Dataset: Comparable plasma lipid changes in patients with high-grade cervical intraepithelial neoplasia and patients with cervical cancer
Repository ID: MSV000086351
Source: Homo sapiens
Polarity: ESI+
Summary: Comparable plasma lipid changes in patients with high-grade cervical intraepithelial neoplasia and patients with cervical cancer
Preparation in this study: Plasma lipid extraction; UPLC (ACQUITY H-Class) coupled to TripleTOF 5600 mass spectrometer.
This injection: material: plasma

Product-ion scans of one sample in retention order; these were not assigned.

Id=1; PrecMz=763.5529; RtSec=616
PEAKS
101.108: 10
101.112: 15
663.454: 15
710.571: 10
763.551: 100
763.563: 60

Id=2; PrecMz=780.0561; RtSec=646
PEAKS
184.058: 3
777.654: 7
780.056: 75
780.068: 100

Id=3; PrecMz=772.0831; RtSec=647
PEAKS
760.587: 70
760.595: 70
761.574: 53
761.581: 70
761.597: 70
772.079: 100
772.090: 71

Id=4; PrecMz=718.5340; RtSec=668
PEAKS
184.067: 5
577.488: 11
577.505: 39
577.529: 17
718.529: 77
718.544: 100

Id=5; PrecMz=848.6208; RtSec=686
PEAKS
790.591: 40
790.607: 48
790.623: 47
848.614: 100
848.627: 83

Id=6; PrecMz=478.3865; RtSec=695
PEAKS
88.112: 100
88.115: 50
88.118: 56
371.098: 12
478.382: 100
478.388: 88

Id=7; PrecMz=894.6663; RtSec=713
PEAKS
836.585: 24
836.594: 39
836.602: 73
836.610: 54
836.622: 49
836.630: 68
836.647: 24
894.658: 100
894.666: 71

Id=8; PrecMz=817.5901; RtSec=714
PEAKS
817.537: 25
817.569: 30
817.582: 75
817.594: 100
817.602: 50
817.610: 75
817.622: 75
817.634: 40
817.646: 45
817.658: 29

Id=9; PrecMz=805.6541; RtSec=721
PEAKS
747.577: 23
747.592: 70
747.600: 70
747.608: 61
747.619: 56
805.647: 72
805.659: 100

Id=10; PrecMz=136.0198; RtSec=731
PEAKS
73.069: 10
74.069: 5
74.908: 5
77.040: 5
88.021: 10
89.064: 5
91.055: 5
119.080: 15
136.017: 50
136.022: 100

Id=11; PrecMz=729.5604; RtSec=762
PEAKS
215.174: 4
392.300: 7
393.294: 11
588.533: 7
729.550: 100
729.565: 85

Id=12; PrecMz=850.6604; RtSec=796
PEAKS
184.071: 3
850.655: 100
850.672: 74

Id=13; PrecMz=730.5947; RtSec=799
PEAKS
147.120: 8
367.321: 31
369.344: 15
369.357: 31
645.547: 15
712.584: 8
713.580: 8
726.767: 8
730.585: 93
730.596: 100

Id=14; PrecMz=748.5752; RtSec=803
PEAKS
320.234: 7
369.360: 15
607.544: 15
607.561: 30
748.571: 100
748.586: 99

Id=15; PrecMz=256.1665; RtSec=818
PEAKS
89.062: 10
133.088: 16
135.076: 10
196.914: 10
196.926: 10
214.152: 10
239.142: 53
239.148: 100
239.155: 31
256.166: 47

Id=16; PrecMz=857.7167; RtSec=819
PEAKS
799.628: 57
799.652: 57
799.660: 57
799.668: 74
799.676: 99
799.684: 57
857.715: 100
857.728: 74

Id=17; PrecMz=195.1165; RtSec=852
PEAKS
59.068: 8
89.058: 15
89.062: 31
133.083: 23
163.074: 15
177.093: 15
195.116: 84
195.120: 100

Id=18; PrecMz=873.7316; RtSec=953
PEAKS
857.742: 12
857.796: 12
873.734: 100
873.743: 93

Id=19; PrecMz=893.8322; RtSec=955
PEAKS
858.710: 8
876.714: 5
893.828: 95
893.844: 100

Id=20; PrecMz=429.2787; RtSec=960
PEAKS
59.059: 13
59.069: 13
429.272: 74
429.284: 100

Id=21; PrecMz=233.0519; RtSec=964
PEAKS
104.989: 5
114.981: 16
132.000: 10
132.009: 16
156.005: 21
173.029: 58
173.035: 100
175.007: 10
233.052: 58

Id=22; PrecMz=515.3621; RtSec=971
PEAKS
143.013: 31
329.208: 23
329.218: 23
457.284: 15
457.299: 100
457.311: 100
515.359: 31

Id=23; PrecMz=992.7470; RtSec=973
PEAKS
992.694: 31
992.703: 44
992.725: 61
992.739: 100
992.752: 66
992.761: 61
992.770: 44
992.788: 31
992.935: 35
992.943: 52

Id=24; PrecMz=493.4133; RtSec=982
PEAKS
102.125: 17
102.129: 33
435.255: 45
435.263: 100
435.272: 39
493.410: 45

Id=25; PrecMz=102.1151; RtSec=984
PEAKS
58.068: 21
60.048: 100
60.083: 77
72.084: 9
74.099: 39
74.101: 33

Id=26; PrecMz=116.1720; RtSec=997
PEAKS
72.082: 4
74.098: 100

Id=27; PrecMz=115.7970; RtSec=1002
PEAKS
72.082: 5
74.098: 100

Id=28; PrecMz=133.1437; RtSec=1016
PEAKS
52.020: 8
59.072: 8
67.060: 8
86.096: 8
86.100: 16
87.095: 8
87.098: 16
87.104: 25
88.022: 16
133.143: 100

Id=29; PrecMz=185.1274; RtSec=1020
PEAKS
81.042: 51
84.080: 51
84.082: 67
124.957: 33
126.090: 84
167.976: 51
185.126: 100

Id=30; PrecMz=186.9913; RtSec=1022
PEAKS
88.019: 13
104.989: 17
105.000: 13
127.954: 17
127.957: 26
145.094: 26
169.962: 65
169.967: 65
186.990: 100
186.994: 65

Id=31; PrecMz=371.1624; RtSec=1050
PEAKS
59.061: 16
259.189: 22
371.157: 100
371.162: 95

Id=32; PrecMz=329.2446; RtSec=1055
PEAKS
59.065: 20
98.982: 20
174.992: 50
176.991: 30
251.000: 30
252.987: 60
252.996: 60
329.246: 100

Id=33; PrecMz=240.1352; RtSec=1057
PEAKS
85.044: 10
86.097: 10
127.080: 21
127.088: 26
179.026: 16
180.021: 16
180.027: 16
180.031: 16
180.978: 21
240.137: 100

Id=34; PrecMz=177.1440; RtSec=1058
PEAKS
59.052: 30
59.062: 7
98.975: 7
101.095: 15
101.098: 18
133.086: 7
149.012: 7
149.021: 15
177.142: 37
177.148: 100

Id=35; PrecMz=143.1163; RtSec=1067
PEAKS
57.076: 4
84.081: 11
101.105: 7
101.108: 15
101.111: 15
101.114: 11
143.117: 82
143.120: 100

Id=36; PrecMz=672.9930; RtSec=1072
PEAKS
508.980: 29
508.986: 25
508.996: 16
672.986: 75
673.001: 100

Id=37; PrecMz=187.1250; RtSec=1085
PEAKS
83.090: 7
88.020: 7
88.023: 11
104.992: 7
128.089: 7
145.096: 14
145.099: 14
169.971: 11
187.121: 47
187.125: 100

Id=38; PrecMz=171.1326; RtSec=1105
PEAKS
55.061: 50
89.075: 100

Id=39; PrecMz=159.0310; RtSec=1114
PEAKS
54.987: 10
98.976: 100
98.981: 58
159.033: 31

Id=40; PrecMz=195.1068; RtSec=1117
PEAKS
81.039: 32
82.016: 32
89.062: 100
133.080: 65
133.083: 65
167.111: 65
177.105: 65

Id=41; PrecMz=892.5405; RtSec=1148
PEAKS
786.814: 13
830.756: 13
848.759: 13
848.825: 6
849.018: 6
859.039: 6
861.397: 6
892.529: 63
892.538: 57
892.546: 100

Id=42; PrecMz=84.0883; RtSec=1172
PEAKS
67.052: 7
84.085: 100
84.089: 85

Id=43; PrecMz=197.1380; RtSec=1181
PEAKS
113.031: 49
137.109: 24
152.922: 24
152.925: 49
155.082: 100
